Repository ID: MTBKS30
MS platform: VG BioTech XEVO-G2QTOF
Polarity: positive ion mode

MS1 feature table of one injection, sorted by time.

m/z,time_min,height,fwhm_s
171.091,5.90,4.9e2,2
551.209,5.91,3.8e2,1
1153.491,5.91,3.3e2,1
153.127,5.91,3.0e2,1
1091.496,5.91,7.3e2,1
1135.432,5.91,5.2e2,1
533.202,5.91,3.2e2,1
284.175,5.91,3.4e2,1
1072.469,5.92,4.3e2,1
452.249,5.92,4.6e2,1
1152.442,5.92,6.4e2,1
623.179,5.92,4.5e2,0
570.231,5.92,6.7e2,2
630.302,5.92,5.3e2,2
1169.963,5.92,4.0e2,1
1152.491,5.93,4.1e2,2
551.217,5.93,3.5e2,1
603.271,5.93,3.2e2,2
623.194,5.93,7.8e2,3
488.269,5.93,4.5e2,1
1073.504,5.93,5.3e2,1
1134.433,5.93,3.4e2,1
623.177,5.94,4.0e2,1
265.163,5.94,3.0e2,0
433.228,5.94,3.5e2,1
124.082,5.94,3.4e2,1
1053.484,5.95,5.8e2,0
169.975,5.95,3.2e2,2
469.266,5.95,6.6e2,1
163.039,5.95,3.2e2,2
1171.495,5.96,3.0e2,1
602.273,5.96,3.5e2,1
1169.435,5.97,4.9e2,1
602.255,5.97,5.1e2,1
531.200,5.97,5.0e2,1
130.965,5.97,3.4e2,2
110.019,5.98,4.5e2,2
186.956,5.99,2.9e2,3
186.957,6.01,3.6e2,1
184.984,6.02,3.0e2,2
548.319,6.02,5.3e2,2
281.158,6.02,3.8e2,1
381.140,6.02,3.4e2,4
128.950,6.03,3.5e2,1
169.977,6.03,4.5e2,1
186.957,6.03,4.4e2,0
110.020,6.04,5.3e2,5
381.132,6.04,3.1e2,1
541.222,6.04,3.0e2,3
520.292,6.04,6.9e2,1
567.227,6.05,6.0e2,2
281.154,6.05,4.3e2,3
520.278,6.05,3.4e2,1
186.953,6.06,3.6e2,2
128.951,6.07,2.9e2,2
485.245,6.07,4.4e2,0
485.265,6.07,3.1e2,1
186.957,6.08,3.8e2,5
130.966,6.08,4.3e2,5
213.144,6.12,4.7e2,1
112.018,6.13,7.7e2,4
469.262,6.13,2.9e2,3
191.163,6.13,4.4e2,1
283.169,6.14,5.6e2,3
191.167,6.14,3.2e2,1
213.147,6.14,6.5e2,3
186.954,6.15,2.9e2,3
130.965,6.16,4.0e2,1
130.968,6.16,3.0e2,1
569.234,6.16,4.0e2,1
551.227,6.17,7.5e2,1
551.246,6.19,4.2e2,1
184.984,6.19,2.9e2,1
125.100,6.19,3.9e2,1
533.220,6.19,3.9e2,3
549.226,6.19,3.2e2,2
244.190,6.19,3.3e2,1
517.216,6.20,3.3e2,1
535.231,6.20,6.3e2,1
186.957,6.20,3.6e2,1
549.217,6.21,5.5e2,2
517.227,6.22,4.9e2,3
169.977,6.22,3.8e2,3
437.268,6.22,4.1e2,2
536.241,6.22,3.0e2,1
535.239,6.23,6.9e2,2
552.238,6.24,7.7e2,4
437.261,6.24,3.6e2,2
1138.483,6.26,4.7e2,2
533.226,6.26,3.6e2,3
365.143,6.27,3.3e2,0
453.264,6.27,3.3e2,2
533.218,6.27,3.7e2,2
586.267,6.28,3.3e2,3
553.232,6.28,3.2e2,1
453.268,6.28,3.0e2,1
471.281,6.29,6.6e2,1
169.977,6.30,4.4e2,4
471.289,6.30,3.0e2,2
186.956,6.30,3.5e2,1
112.015,6.31,4.8e2,1
130.966,6.31,3.4e2,1
123.079,6.32,3.3e2,1
154.989,6.33,2.9e2,2
128.950,6.34,3.1e2,4
471.277,6.34,3.1e2,3
453.264,6.35,4.1e2,1
285.186,6.35,5.3e2,3
111.520,6.36,4.1e2,1
453.261,6.37,4.3e2,1
169.088,6.38,4.3e2,1
184.986,6.39,3.8e2,1
293.210,6.39,3.1e2,1
283.168,6.40,3.0e2,3
451.248,6.40,5.6e2,3
128.952,6.40,3.3e2,1
153.127,6.40,3.7e2,2
469.261,6.40,3.5e2,3
111.521,6.41,3.0e2,1
516.220,6.41,3.2e2,1
532.330,6.41,3.2e2,0
169.977,6.42,3.9e2,6
139.988,6.43,3.0e2,1
130.963,6.44,2.9e2,1
110.019,6.46,5.1e2,4
130.966,6.47,4.7e2,2
516.215,6.47,3.1e2,1
184.984,6.48,3.9e2,1
223.989,6.48,2.9e2,1
186.955,6.48,3.4e2,6
199.178,6.49,3.4e2,1
184.987,6.49,3.5e2,3
534.342,6.50,3.1e2,1
527.239,6.51,3.6e2,1
184.988,6.51,3.3e2,1
453.268,6.51,4.4e2,1
267.176,6.51,5.7e2,1
130.965,6.52,3.4e2,1
453.253,6.52,3.1e2,1
110.022,6.52,4.2e2,2
471.277,6.53,7.0e2,2
293.192,6.53,5.7e2,2
267.174,6.53,5.5e2,4
453.263,6.53,6.0e2,2
311.204,6.53,4.0e2,1
125.096,6.53,3.2e2,2
283.169,6.54,3.2e2,2
153.126,6.54,3.2e2,1
453.271,6.54,6.6e2,1
534.344,6.55,3.6e2,1
169.980,6.55,3.1e2,1
169.977,6.56,3.4e2,1
110.020,6.57,4.7e2,1
130.966,6.57,4.7e2,1
128.951,6.57,4.3e2,1
184.986,6.57,4.2e2,3
186.958,6.59,3.9e2,2
110.021,6.60,3.9e2,1
128.950,6.61,4.1e2,3
184.985,6.61,3.1e2,1
188.958,6.61,3.0e2,1
110.019,6.62,4.3e2,2
184.988,6.62,4.3e2,1
169.978,6.64,5.2e2,3
365.145,6.65,3.3e2,2
533.217,6.66,3.6e2,2
111.522,6.66,3.9e2,0
186.957,6.67,2.9e2,2
184.985,6.67,4.1e2,3
533.221,6.67,5.3e2,1
533.216,6.69,3.0e2,1
689.370,6.69,3.1e2,1
169.979,6.70,3.6e2,1
551.237,6.70,3.1e2,1
750.379,6.71,3.0e2,2
169.086,6.71,3.8e2,4
749.397,6.71,3.5e2,1
749.372,6.72,7.0e2,2
689.342,6.72,5.3e2,1
766.395,6.72,3.1e2,1
749.358,6.72,4.9e2,1
689.365,6.74,3.2e2,1
111.520,6.75,3.3e2,3
169.975,6.75,3.0e2,1
517.234,6.76,2.9e2,2
449.236,6.78,3.5e2,2
283.173,6.78,4.0e2,2
90.507,6.80,3.8e2,1
469.262,6.81,3.7e2,1
111.524,6.81,3.3e2,1
139.988,6.81,3.7e2,2
184.987,6.82,3.7e2,4
469.255,6.82,4.9e2,2
110.020,6.83,5.1e2,3
267.176,6.83,5.1e2,1
453.266,6.83,3.7e2,2
228.196,6.83,5.8e2,3
437.275,6.84,3.9e2,1
437.265,6.84,6.8e2,2
295.226,6.85,3.4e2,1
267.175,6.85,3.1e2,3
533.331,6.86,3.3e2,1
228.199,6.86,5.7e2,1
471.274,6.86,3.3e2,1
505.288,6.86,5.0e2,1
453.254,6.86,3.6e2,3
505.297,6.87,6.2e2,1
284.607,6.87,6.5e2,1
305.119,6.87,5.3e2,1
281.158,6.87,3.3e2,1
452.255,6.88,6.0e2,1
506.239,6.88,5.5e2,1
1014.481,6.88,3.6e2,0
1018.583,6.88,3.9e2,1
425.302,6.88,3.6e2,2
759.364,6.88,3.6e2,1
452.245,6.88,6.1e2,1
527.232,6.88,2.9e2,1
533.335,6.88,6.5e2,1
516.219,6.88,3.5e2,1
937.490,6.88,5.1e2,1
305.115,6.88,5.0e2,1
758.337,6.88,4.8e2,1
1002.013,6.88,3.7e2,1
634.315,6.88,2.9e2,1
1001.482,6.89,6.9e2,2
171.083,6.89,5.8e2,2
281.151,6.89,4.5e2,1
995.483,6.89,4.2e2,2
425.295,6.89,3.7e2,1
506.224,6.89,5.1e2,1
997.512,6.89,3.3e2,1
516.230,6.89,5.8e2,0
498.226,6.89,4.6e2,1
304.624,6.89,4.4e2,1
274.619,6.89,6.5e2,3
304.620,6.89,6.0e2,2
171.079,6.89,5.5e2,2
497.227,6.89,3.3e2,1
267.133,6.89,2.9e2,2
533.328,6.90,5.8e2,1
527.224,6.90,4.1e2,1
759.856,6.90,5.9e2,1
1018.596,6.90,5.2e2,1
247.148,6.90,4.7e2,3
1019.583,6.90,4.5e2,1
514.227,6.90,4.4e2,1
151.076,6.90,4.0e2,1
169.976,6.90,3.3e2,2
266.631,6.90,7.8e2,4
515.729,6.90,6.2e2,3
757.360,6.90,5.2e2,1
749.376,6.90,4.1e2,2
742.392,6.90,3.7e2,1
397.217,6.90,3.3e2,1
1018.560,6.90,3.0e2,1
283.624,6.90,6.5e2,3
1002.996,6.90,6.2e2,2
1002.469,6.90,3.6e2,1
498.258,6.90,3.2e2,1
415.226,6.90,6.6e2,3
956.525,6.90,6.5e2,3
305.121,6.90,5.6e2,1
1001.514,6.90,4.2e2,0
266.162,6.91,6.6e2,3
173.096,6.91,5.2e2,3
990.558,6.91,4.7e2,3
181.124,6.91,4.0e2,3
741.372,6.91,3.1e2,1
107.085,6.91,2.9e2,2
516.227,6.91,6.1e2,1
1001.494,6.91,5.5e2,1
497.215,6.91,5.3e2,2
263.147,6.91,3.3e2,1
416.232,6.91,3.0e2,2
284.125,6.91,3.0e2,1
527.232,6.91,4.9e2,1
514.234,6.91,3.9e2,0
956.536,6.91,3.1e2,1
759.370,6.91,6.7e2,1
126.097,6.91,3.7e2,1
184.981,6.91,3.3e2,1
749.883,6.91,3.1e2,1
303.116,6.91,3.0e2,1
996.506,6.91,6.0e2,2
452.258,6.91,5.9e2,1
281.153,6.91,4.0e2,0
505.312,6.91,4.0e2,1
758.847,6.91,3.9e2,1
515.735,6.92,4.9e2,1
509.252,6.92,4.7e2,1
533.339,6.92,4.3e2,2
181.120,6.92,4.0e2,1
285.101,6.92,3.9e2,1
186.957,6.92,2.9e2,1
505.292,6.92,6.6e2,2
509.242,6.92,3.3e2,3
995.500,6.92,7.2e2,2
506.244,6.92,4.9e2,1
1002.485,6.92,4.2e2,1
274.619,6.92,5.1e2,1
266.160,6.92,4.8e2,1
533.324,6.92,4.1e2,1
1001.482,6.92,3.3e2,1
193.157,6.92,3.0e2,1
955.517,6.93,5.2e2,1
1014.487,6.93,3.5e2,1
976.516,6.93,3.4e2,1
526.226,6.93,6.0e2,1
415.224,6.93,5.3e2,1
1012.465,6.93,5.8e2,1
282.608,6.93,5.3e2,1
533.328,6.93,4.8e2,2
996.519,6.94,3.8e2,1
188.959,6.94,3.1e2,1
211.165,6.94,3.0e2,1
1012.481,6.95,3.9e2,1
184.986,6.95,4.0e2,1
169.980,6.95,3.1e2,1
975.523,6.96,3.1e2,1
158.154,6.97,7.7e2,2
184.983,6.97,3.5e2,2
90.506,6.97,3.0e2,2
224.162,6.97,2.9e2,2
470.263,6.98,4.1e2,1
110.020,6.99,4.2e2,1
504.289,7.00,4.3e2,1
283.168,7.00,3.7e2,1
184.987,7.00,4.3e2,2
532.323,7.00,3.0e2,2
139.988,7.01,3.6e2,3
488.303,7.01,4.5e2,1
435.253,7.01,3.8e2,2
267.172,7.02,3.9e2,2
111.522,7.02,3.3e2,2
469.266,7.03,2.9e2,1
130.965,7.04,3.8e2,2
90.504,7.04,4.0e2,1
169.982,7.06,2.9e2,1
223.988,7.06,3.1e2,1
139.988,7.06,3.4e2,1
214.090,7.08,4.3e2,3
90.504,7.09,3.0e2,1
169.976,7.10,3.7e2,3
139.985,7.11,2.9e2,1
90.504,7.12,2.9e2,1
139.988,7.14,3.3e2,4
453.262,7.16,3.2e2,2
224.166,7.16,3.1e2,1
184.985,7.17,4.9e2,5
110.019,7.17,4.3e2,1
471.277,7.18,3.0e2,1
283.168,7.18,3.6e2,2
435.251,7.18,4.5e2,3
171.102,7.19,3.4e2,1
452.249,7.20,3.4e2,1
90.505,7.21,4.1e2,5
139.989,7.22,3.1e2,1
452.247,7.22,5.2e2,1
415.221,7.23,7.4e2,2
486.292,7.23,7.0e2,1
416.223,7.23,2.9e2,1
184.980,7.24,3.1e2,1
415.225,7.24,7.2e2,1
110.020,7.25,4.2e2,0
507.225,7.26,3.1e2,1
486.298,7.26,3.3e2,1
451.240,7.26,6.7e2,1
434.238,7.26,4.2e2,1
451.249,7.27,7.1e2,2
130.050,7.27,3.0e2,5
111.521,7.27,4.0e2,3
451.237,7.28,3.2e2,2
169.975,7.31,3.2e2,1
90.506,7.32,3.3e2,2
139.987,7.33,4.0e2,1
169.977,7.34,3.7e2,1
184.989,7.35,3.3e2,1
158.965,7.35,5.1e2,1
184.984,7.36,5.0e2,1
110.020,7.36,4.2e2,6
267.172,7.37,3.0e2,1
436.251,7.37,4.0e2,1
158.961,7.37,7.5e2,3
267.175,7.38,4.9e2,2
311.204,7.39,6.8e2,2
471.273,7.39,3.2e2,1
293.191,7.40,3.9e2,2
436.258,7.40,4.6e2,2
453.254,7.40,3.2e2,1
267.178,7.41,3.6e2,0
453.268,7.41,3.4e2,1
111.522,7.42,4.1e2,1
435.254,7.42,7.7e2,1
245.080,7.43,3.5e2,2
169.976,7.43,3.1e2,2
139.988,7.43,3.9e2,4
184.985,7.44,5.5e2,2
150.026,7.44,3.6e2,1
156.991,7.44,3.1e2,1
